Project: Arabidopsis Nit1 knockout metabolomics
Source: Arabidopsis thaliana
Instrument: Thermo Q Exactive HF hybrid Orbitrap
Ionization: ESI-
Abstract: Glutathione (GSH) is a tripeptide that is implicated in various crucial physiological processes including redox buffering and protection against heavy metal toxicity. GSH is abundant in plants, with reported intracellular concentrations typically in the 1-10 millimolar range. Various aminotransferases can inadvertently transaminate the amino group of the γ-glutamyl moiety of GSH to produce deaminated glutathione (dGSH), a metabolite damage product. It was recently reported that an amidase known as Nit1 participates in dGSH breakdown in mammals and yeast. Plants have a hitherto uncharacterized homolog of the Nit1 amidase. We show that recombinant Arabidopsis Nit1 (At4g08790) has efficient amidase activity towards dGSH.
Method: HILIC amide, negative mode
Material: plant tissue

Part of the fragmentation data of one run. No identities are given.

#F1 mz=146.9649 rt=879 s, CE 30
61.9870 999

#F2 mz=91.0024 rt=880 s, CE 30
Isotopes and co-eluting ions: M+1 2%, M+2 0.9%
58.2661 854
64.5388 999
69.4583 839
87.9394 913

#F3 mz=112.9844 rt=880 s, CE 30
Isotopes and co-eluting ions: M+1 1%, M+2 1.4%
58.2068 623
60.2370 705
68.9942 999
79.5661 861

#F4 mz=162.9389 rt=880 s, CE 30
61.9870 999
116.9198 25

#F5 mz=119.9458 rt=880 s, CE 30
61.9870 999

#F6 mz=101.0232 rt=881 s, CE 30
59.0125 467
73.0283 999
92.0463 238
101.0233 303

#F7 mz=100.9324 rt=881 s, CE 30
73.0283 45
95.9509 11
100.9323 999

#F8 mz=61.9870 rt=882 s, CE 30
61.9870 999

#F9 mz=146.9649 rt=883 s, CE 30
61.9870 999

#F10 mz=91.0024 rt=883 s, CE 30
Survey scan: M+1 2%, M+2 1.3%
51.3266 877
51.7320 885
64.3008 920
64.6552 999
66.1002 946
84.7685 946

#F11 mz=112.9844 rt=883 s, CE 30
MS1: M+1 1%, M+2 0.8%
61.7380 999
64.9041 984
68.9944 923
74.1341 882

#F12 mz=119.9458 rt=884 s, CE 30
61.9870 999

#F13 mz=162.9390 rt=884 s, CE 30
61.9870 999
116.9198 23

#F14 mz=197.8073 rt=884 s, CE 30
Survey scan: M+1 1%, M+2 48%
52.9289 29
61.9870 105
67.9332 33
160.8414 383
162.8382 817
197.8075 999

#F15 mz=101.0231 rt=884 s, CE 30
59.0125 686
63.0661 441
73.0281 999
101.0232 504

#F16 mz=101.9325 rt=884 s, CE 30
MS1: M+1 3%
65.2101 93
72.3925 106
82.8577 103
90.4146 117
101.9325 999

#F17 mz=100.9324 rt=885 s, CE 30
59.0126 21
71.0126 14
73.0283 44
100.9324 999

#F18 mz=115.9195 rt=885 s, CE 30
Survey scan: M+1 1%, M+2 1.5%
89.0127 206
115.9194 999

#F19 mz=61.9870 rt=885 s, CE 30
61.9870 999

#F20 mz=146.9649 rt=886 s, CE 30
61.9870 999

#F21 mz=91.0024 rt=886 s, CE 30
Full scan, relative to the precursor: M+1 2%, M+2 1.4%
72.0492 999
83.8087 848

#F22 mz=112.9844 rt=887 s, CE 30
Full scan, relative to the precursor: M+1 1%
58.7942 879
68.9947 999
78.9461 748
89.5926 821

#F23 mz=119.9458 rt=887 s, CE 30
61.9870 999

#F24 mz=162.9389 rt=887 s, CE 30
61.9870 999
116.9197 25

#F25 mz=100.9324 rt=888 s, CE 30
59.0126 13
73.0282 22
81.0768 12
100.9324 999

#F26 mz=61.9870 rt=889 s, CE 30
61.9870 999

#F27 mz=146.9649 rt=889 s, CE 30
61.9870 999

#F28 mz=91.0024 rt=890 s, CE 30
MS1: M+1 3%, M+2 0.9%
81.9430 999

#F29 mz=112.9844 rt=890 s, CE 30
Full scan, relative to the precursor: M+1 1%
68.9945 999
82.9333 567
108.5907 619

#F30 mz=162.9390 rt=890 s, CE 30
61.9870 999
116.9196 22

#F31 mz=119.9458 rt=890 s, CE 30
61.9870 999

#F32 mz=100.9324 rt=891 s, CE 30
53.9620 9
59.0125 17
73.0282 56
83.8889 11
100.9324 999

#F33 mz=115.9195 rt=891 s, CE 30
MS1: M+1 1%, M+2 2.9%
51.3705 138
82.3957 156
89.0134 199
115.9198 999

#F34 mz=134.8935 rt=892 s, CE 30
60.0028 17
127.0444 16
134.8936 999

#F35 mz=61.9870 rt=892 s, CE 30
61.9870 999

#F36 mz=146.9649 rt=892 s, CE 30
61.9870 999

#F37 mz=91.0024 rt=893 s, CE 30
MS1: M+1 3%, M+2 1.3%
59.3688 937
63.4906 999

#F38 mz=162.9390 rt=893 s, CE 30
61.9870 999
116.9196 21

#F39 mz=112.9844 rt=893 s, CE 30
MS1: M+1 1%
54.3592 500
60.0616 529
68.9942 999
105.3597 443

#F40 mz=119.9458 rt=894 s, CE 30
61.9870 999
119.9460 27

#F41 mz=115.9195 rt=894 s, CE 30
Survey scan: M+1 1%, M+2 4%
57.3818 141
77.6887 128
79.8054 141
89.9441 134
115.9199 999

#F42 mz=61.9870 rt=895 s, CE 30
61.9870 999

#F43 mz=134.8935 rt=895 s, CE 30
64.0064 13
130.8766 13
134.8936 999

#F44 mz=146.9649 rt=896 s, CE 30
61.9870 999

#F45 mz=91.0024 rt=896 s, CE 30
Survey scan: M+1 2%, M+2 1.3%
66.4809 864
85.5745 999

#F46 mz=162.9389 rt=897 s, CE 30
61.9870 999

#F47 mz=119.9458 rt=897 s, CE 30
61.9870 999
106.5723 23
119.9465 23

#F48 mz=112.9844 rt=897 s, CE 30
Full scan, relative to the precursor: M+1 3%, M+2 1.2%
67.5564 412
68.9944 999
69.6346 418

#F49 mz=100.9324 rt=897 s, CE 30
59.0126 13
73.0280 22
94.9785 11
100.9324 999

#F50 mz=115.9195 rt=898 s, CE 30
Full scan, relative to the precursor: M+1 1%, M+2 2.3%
89.0135 162
115.9196 999

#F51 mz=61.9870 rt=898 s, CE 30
61.9870 999

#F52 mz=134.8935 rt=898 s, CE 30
51.2473 12
54.5076 13
57.7427 15
67.9914 12
102.5071 14
134.8936 999

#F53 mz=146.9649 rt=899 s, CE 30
61.9870 999

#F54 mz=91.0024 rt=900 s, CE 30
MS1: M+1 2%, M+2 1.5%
54.3389 961
54.7046 856
62.6022 999
66.0377 851
68.2093 780
73.4111 902

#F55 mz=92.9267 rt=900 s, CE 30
58.1943 225
64.1258 209
80.8798 197
92.9269 999

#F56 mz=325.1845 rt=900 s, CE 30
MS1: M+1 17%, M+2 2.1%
146.9645 10
183.0126 18
243.8476 10
325.1845 999

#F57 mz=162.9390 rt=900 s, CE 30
61.9870 999
116.9198 22

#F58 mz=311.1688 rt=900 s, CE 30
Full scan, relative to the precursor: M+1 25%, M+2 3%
153.1591 9
183.0114 38
214.9535 56
311.1688 999
